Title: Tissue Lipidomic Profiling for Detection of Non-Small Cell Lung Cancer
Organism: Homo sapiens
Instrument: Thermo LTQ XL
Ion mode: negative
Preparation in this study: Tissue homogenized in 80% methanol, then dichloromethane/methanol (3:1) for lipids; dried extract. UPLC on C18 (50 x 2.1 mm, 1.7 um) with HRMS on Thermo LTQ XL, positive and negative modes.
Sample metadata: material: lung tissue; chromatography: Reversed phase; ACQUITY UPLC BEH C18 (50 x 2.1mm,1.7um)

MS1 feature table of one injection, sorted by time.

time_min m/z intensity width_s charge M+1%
4.61 878.586 1.1e5 13 1 64
4.61 124.039 4.7e4 55 - -
4.63 754.503 4.3e5 13 1 42
4.63 1167.703 1.5e5 9 1 63
4.63 899.529 5.9e4 14 - -
4.63 117.027 5.2e4 23 - -
4.65 669.495 6.3e4 16 - -
4.65 805.510 6.2e4 15 - -
4.67 620.451 2.7e5 9 1 38
4.67 552.464 2.6e5 9 1 44
4.67 813.539 1.7e5 11 1 34
4.67 737.523 1.4e5 16 - -
4.67 901.545 1.2e5 11 - -
4.67 112.980 9.5e4 13 - -
4.67 219.041 7.5e4 32 - -
4.67 569.454 5.8e4 16 - -
4.67 200.082 4.8e4 76 - -
4.67 762.542 4.7e4 11 - -
4.68 117.019 8.7e4 15 - -
4.68 139.050 5.6e4 80 - -
4.68 191.035 5.3e4 19 - -
4.70 685.528 1.3e5 14 1 48
4.70 123.007 8.8e4 72 - -
4.70 163.003 7.0e4 96 - -
4.72 799.533 3.2e5 15 - -
4.72 810.508 8.7e4 10 1 54
4.72 719.487 6.3e4 13 - -
4.74 794.508 2.1e5 15 - -
4.74 820.570 5.8e4 21 - -
4.74 889.666 5.1e4 11 - -
4.74 295.228 4.9e4 20 - -
4.74 695.510 4.3e4 14 - -
4.76 743.488 1.9e5 16 - -
4.76 904.601 1.1e5 9 1 49
4.76 889.600 5.4e4 9 - -
4.76 763.562 5.0e4 7 - -
4.76 407.169 4.6e4 24 - -
4.76 145.086 4.4e4 28 - -
4.78 748.514 4.6e5 16 1 43
4.78 874.561 4.3e5 15 1 58
